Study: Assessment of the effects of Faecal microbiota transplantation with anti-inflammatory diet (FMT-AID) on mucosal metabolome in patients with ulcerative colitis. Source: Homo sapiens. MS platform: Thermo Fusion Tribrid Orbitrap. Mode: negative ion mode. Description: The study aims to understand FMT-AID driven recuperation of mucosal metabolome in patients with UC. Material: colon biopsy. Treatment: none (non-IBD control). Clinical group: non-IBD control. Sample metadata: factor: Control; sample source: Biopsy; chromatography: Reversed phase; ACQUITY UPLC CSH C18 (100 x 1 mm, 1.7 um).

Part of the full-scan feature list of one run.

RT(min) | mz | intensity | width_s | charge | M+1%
5.55 | 172.0978 | 2.6e4 | 16 | - | -
5.55 | 127.0399 | 2.1e4 | 100 | - | -
5.55 | 544.2265 | 2.0e4 | 9 | - | -
5.55 | 380.1465 | 1.7e4 | 7 | - | -
5.58 | 293.1145 | 8.5e4 | 11 | 1 | 15
5.58 | 251.1138 | 4.7e4 | 9 | - | -
5.58 | 315.1676 | 2.7e4 | 11 | - | -
5.58 | 208.0616 | 2.6e4 | 12 | - | -
5.58 | 176.0353 | 1.8e4 | 30 | - | -
5.58 | 531.2423 | 1.6e4 | 12 | - | -
5.58 | 457.2306 | 1.6e4 | 7 | - | -
5.58 | 99.0450 | 1.5e4 | 30 | - | -
5.58 | 192.0666 | 1.3e4 | 9 | - | -
5.58 | 375.1887 | 1.3e4 | 7 | - | -
5.58 | 125.0243 | 1.2e4 | 423 | - | -
5.58 | 576.2320 | 9.5e3 | 14 | - | -
5.58 | 101.0606 | 9.2e3 | 12 | - | -
5.61 | 310.1298 | 7.4e4 | 11 | 1 | 15
5.61 | 279.0988 | 6.4e4 | 9 | - | -
5.61 | 374.1571 | 5.3e4 | 14 | - | -
5.61 | 302.1723 | 4.6e4 | 11 | - | -
5.61 | 456.1755 | 3.2e4 | 7 | - | -
5.61 | 433.1942 | 2.1e4 | 11 | - | -
5.61 | 522.2207 | 1.5e4 | 9 | - | -
5.61 | 89.0152 | 1.5e4 | 20 | - | -
5.61 | 144.1029 | 1.2e4 | 7 | - | -
5.61 | 233.9469 | 1.2e4 | 119 | - | -
5.64 | 191.0576 | 1.2e5 | 9 | - | -
5.64 | 258.0419 | 1.2e5 | 9 | - | -
5.64 | 403.1836 | 8.9e4 | 11 | 1 | 17
5.64 | 192.0501 | 7.4e4 | 9 | - | -
5.64 | 366.1308 | 4.7e4 | 9 | - | -
5.64 | 142.0508 | 4.6e4 | 78 | - | -
5.64 | 275.0322 | 4.1e4 | 11 | - | -
5.64 | 373.2094 | 3.7e4 | 12 | - | -
5.64 | 500.2366 | 2.8e4 | 11 | - | -
5.64 | 289.9798 | 2.6e4 | 9 | - | -
5.64 | 148.0437 | 2.4e4 | 11 | - | -
5.64 | 621.2134 | 2.4e4 | 7 | - | -
5.64 | 320.0125 | 2.4e4 | 9 | - | -
5.64 | 566.0517 | 2.0e4 | 212 | - | -
5.64 | 429.2104 | 1.9e4 | 9 | - | -
5.64 | 470.2259 | 1.8e4 | 11 | - | -
5.67 | 388.1727 | 7.5e4 | 9 | - | -
5.67 | 192.0302 | 6.5e4 | 18 | - | -
5.67 | 291.0989 | 2.7e4 | 9 | - | -
5.67 | 442.2310 | 2.6e4 | 9 | - | -
5.67 | 529.2994 | 2.1e4 | 9 | - | -
5.67 | 389.1469 | 1.5e4 | 7 | - | -
5.67 | 255.0261 | 1.2e4 | 18 | - | -
5.67 | 226.9276 | 1.0e4 | 60 | - | -
5.70 | 529.2630 | 6.3e4 | 9 | - | -
5.70 | 394.1621 | 4.8e4 | 9 | - | -
5.70 | 188.0353 | 3.7e4 | 25 | - | -
5.70 | 261.1246 | 3.7e4 | 11 | - | -
5.70 | 430.2310 | 3.1e4 | 12 | - | -
5.70 | 349.1519 | 2.6e4 | 12 | - | -
5.70 | 341.1832 | 2.6e4 | 32 | - | -
5.70 | 227.0562 | 2.4e4 | 7 | - | -
5.70 | 332.1829 | 2.2e4 | 11 | - | -
5.70 | 283.0573 | 2.1e4 | 21 | - | -
5.70 | 376.1551 | 2.0e4 | 7 | - | -
5.70 | 174.0196 | 1.9e4 | 21 | - | -
5.70 | 297.1434 | 1.8e4 | 9 | - | -
5.70 | 408.1779 | 1.5e4 | 7 | - | -
5.70 | 222.0773 | 1.5e4 | 11 | - | -
5.70 | 261.0917 | 1.3e4 | 9 | - | -
5.70 | 170.0458 | 1.2e4 | 398 | - | -
5.70 | 389.2043 | 1.1e4 | 11 | - | -
5.70 | 248.9001 | 1.0e4 | 116 | - | -
5.70 | 236.9266 | 9.9e3 | 137 | - | -
5.70 | 286.9700 | 9.3e3 | 16 | - | -
5.73 | 360.1778 | 9.0e4 | 16 | 1 | 18
5.73 | 220.0616 | 8.3e4 | 23 | 1 | 13
5.73 | 314.1724 | 4.8e4 | 11 | - | -
5.73 | 474.2571 | 4.1e4 | 9 | - | -
5.73 | 461.1892 | 3.4e4 | 12 | - | -
5.73 | 312.1931 | 3.0e4 | 21 | - | -
5.73 | 570.3624 | 2.1e4 | 7 | - | -
5.73 | 711.4052 | 1.8e4 | 11 | - | -
5.73 | 352.1500 | 1.6e4 | 20 | - | -
5.73 | 329.1832 | 1.6e4 | 12 | - | -
5.73 | 518.2107 | 1.5e4 | 7 | - | -
5.73 | 286.1774 | 1.4e4 | 9 | - | -
5.73 | 116.9309 | 1.0e4 | 30 | - | -
5.76 | 716.2937 | 5.1e4 | 7 | - | -
5.76 | 322.0026 | 3.3e4 | 14 | - | -
5.76 | 407.1574 | 2.5e4 | 12 | - | -
5.76 | 431.2150 | 2.1e4 | 25 | - | -
5.76 | 431.1785 | 1.9e4 | 21 | - | -
5.76 | 155.0349 | 1.7e4 | 28 | - | -
5.76 | 197.0357 | 1.6e4 | 52 | - | -
5.76 | 249.0341 | 1.5e4 | 12 | - | -
5.76 | 382.1597 | 1.4e4 | 9 | - | -
5.76 | 146.0246 | 1.2e4 | 25 | - | -
5.76 | 381.1134 | 1.1e4 | 11 | - | -
5.76 | 504.2316 | 9.9e3 | 9 | - | -
5.79 | 582.1913 | 9.1e4 | 9 | - | -
5.79 | 258.0385 | 7.5e4 | 9 | - | -
5.79 | 292.1305 | 5.9e4 | 11 | 1 | 13
5.79 | 586.2845 | 5.9e4 | 9 | - | -
5.79 | 444.2102 | 4.7e4 | 11 | - | -
5.79 | 322.1410 | 4.1e4 | 14 | - | -
5.79 | 444.2466 | 1.7e4 | 11 | - | -
5.79 | 307.9870 | 1.3e4 | 9 | - | -
5.79 | 226.0278 | 1.0e4 | 9 | - | -
5.79 | 387.9986 | 9.7e3 | 14 | - | -
5.82 | 206.0459 | 8.7e4 | 9 | - | -
5.82 | 284.1617 | 6.8e4 | 14 | 1 | 14
5.82 | 445.1942 | 4.2e4 | 16 | 1 | 17
5.82 | 267.0260 | 4.0e4 | 9 | - | -
5.82 | 293.1509 | 3.4e4 | 11 | - | -
5.82 | 234.0409 | 3.3e4 | 9 | - | -
5.82 | 417.1994 | 3.0e4 | 18 | - | -
5.82 | 326.0260 | 2.9e4 | 9 | - | -
5.82 | 335.9818 | 2.4e4 | 7 | - | -
5.82 | 487.2524 | 2.2e4 | 9 | - | -
5.82 | 228.0279 | 2.2e4 | 9 | - | -
5.82 | 159.0325 | 1.5e4 | 9 | - | -
5.82 | 321.9663 | 1.3e4 | 7 | - | -
5.82 | 186.0230 | 1.2e4 | 30 | - | -
5.82 | 136.0403 | 1.1e4 | 267 | - | -
5.82 | 357.2509 | 1.1e4 | 9 | - | -
5.82 | 366.2150 | 1.1e4 | 9 | - | -
5.82 | 236.0566 | 1.0e4 | 20 | - | -
5.85 | 350.1359 | 1.2e5 | 11 | 1 | 20
5.85 | 290.1149 | 1.8e4 | 9 | - | -
5.85 | 421.1731 | 1.6e4 | 7 | - | -
5.85 | 484.2417 | 1.3e4 | 25 | - | -
5.85 | 805.3230 | 1.3e4 | 36 | - | -
5.85 | 372.1180 | 1.3e4 | 11 | - | -
5.88 | 380.1465 | 7.1e4 | 12 | 1 | 20
5.88 | 683.3374 | 5.3e4 | 7 | 1 | 32
5.88 | 505.2306 | 2.8e4 | 9 | - | -
5.88 | 334.0869 | 2.6e4 | 7 | - | -
5.88 | 343.1989 | 2.4e4 | 11 | - | -
5.88 | 413.2408 | 2.0e4 | 7 | - | -
5.88 | 475.2049 | 1.8e4 | 12 | - | -
5.88 | 174.0560 | 1.4e4 | 28 | - | -
5.88 | 394.1253 | 1.4e4 | 18 | - | -
5.88 | 559.2377 | 1.4e4 | 9 | - | -
5.88 | 371.2666 | 1.3e4 | 11 | - | -
5.88 | 397.2095 | 1.1e4 | 7 | - | -
5.90 | 410.1571 | 1.0e5 | 9 | 1 | 18
5.90 | 403.2200 | 7.6e4 | 11 | - | -
5.90 | 706.2857 | 3.5e4 | 9 | - | -
5.90 | 484.2032 | 2.4e4 | 11 | - | -
5.90 | 317.1257 | 1.9e4 | 14 | - | -
5.90 | 452.1920 | 1.6e4 | 7 | - | -
5.90 | 496.2416 | 1.4e4 | 14 | - | -
5.90 | 331.1414 | 1.4e4 | 9 | - | -
5.90 | 428.2153 | 1.1e4 | 7 | - | -
5.90 | 499.2523 | 1.1e4 | 7 | - | -
5.90 | 324.1566 | 9.7e3 | 7 | - | -
5.93 | 656.3631 | 8.3e4 | 12 | 1 | 28
5.93 | 344.1829 | 7.2e4 | 11 | - | -
5.93 | 681.2854 | 5.4e4 | 9 | 1 | 26
5.93 | 260.1042 | 3.8e4 | 11 | - | -
5.93 | 515.2837 | 3.8e4 | 11 | - | -
5.93 | 401.2044 | 3.4e4 | 14 | - | -
5.93 | 517.2155 | 3.3e4 | 12 | - | -
5.93 | 599.3049 | 2.9e4 | 7 | - | -
5.93 | 572.2580 | 2.7e4 | 9 | - | -
5.93 | 503.1999 | 2.5e4 | 11 | - | -
5.93 | 459.2099 | 2.4e4 | 14 | - | -
5.93 | 112.9990 | 2.2e4 | 23 | - | -
5.93 | 470.2259 | 2.0e4 | 14 | - | -
5.93 | 443.2150 | 1.9e4 | 23 | - | -
5.93 | 603.2637 | 1.5e4 | 14 | - | -
5.93 | 545.2577 | 1.5e4 | 9 | - | -
5.93 | 328.1880 | 1.4e4 | 32 | - | -
5.93 | 274.1199 | 1.3e4 | 7 | - | -
5.93 | 414.2361 | 1.3e4 | 7 | - | -
5.93 | 446.0721 | 1.2e4 | 112 | - | -
5.93 | 366.1652 | 1.2e4 | 11 | - | -
5.93 | 436.1839 | 9.8e3 | 7 | - | -
5.93 | 116.9311 | 9.3e3 | 16 | - | -
5.96 | 324.0233 | 2.5e4 | 7 | - | -
5.96 | 470.2622 | 1.8e4 | 14 | - | -
5.96 | 356.1466 | 1.7e4 | 9 | - | -
5.96 | 213.0670 | 1.6e4 | 11 | - | -
5.96 | 369.1782 | 1.5e4 | 9 | - | -
5.96 | 264.0127 | 9.4e3 | 208 | - | -
5.99 | 182.0458 | 9.6e4 | 9 | - | -
5.99 | 281.1120 | 8.0e4 | 7 | - | -
5.99 | 263.1403 | 4.5e4 | 11 | - | -
5.99 | 206.0459 | 3.0e4 | 11 | - | -
5.99 | 250.0334 | 3.0e4 | 7 | - | -
5.99 | 316.1879 | 2.2e4 | 9 | - | -
5.99 | 328.1516 | 2.1e4 | 9 | - | -
5.99 | 743.3951 | 1.9e4 | 9 | - | -
5.99 | 324.5293 | 9.2e3 | 21 | - | -
5.99 | 369.2146 | 8.7e3 | 16 | - | -
6.02 | 402.1785 | 1.0e5 | 9 | 1 | 21
6.02 | 371.1938 | 7.2e4 | 12 | 1 | 18
6.02 | 415.2201 | 3.8e4 | 39 | - | -
6.02 | 469.2418 | 3.6e4 | 9 | - | -
6.02 | 527.2127 | 3.6e4 | 7 | - | -
6.02 | 489.2207 | 1.5e4 | 9 | - | -
6.02 | 718.2904 | 1.4e4 | 12 | - | -
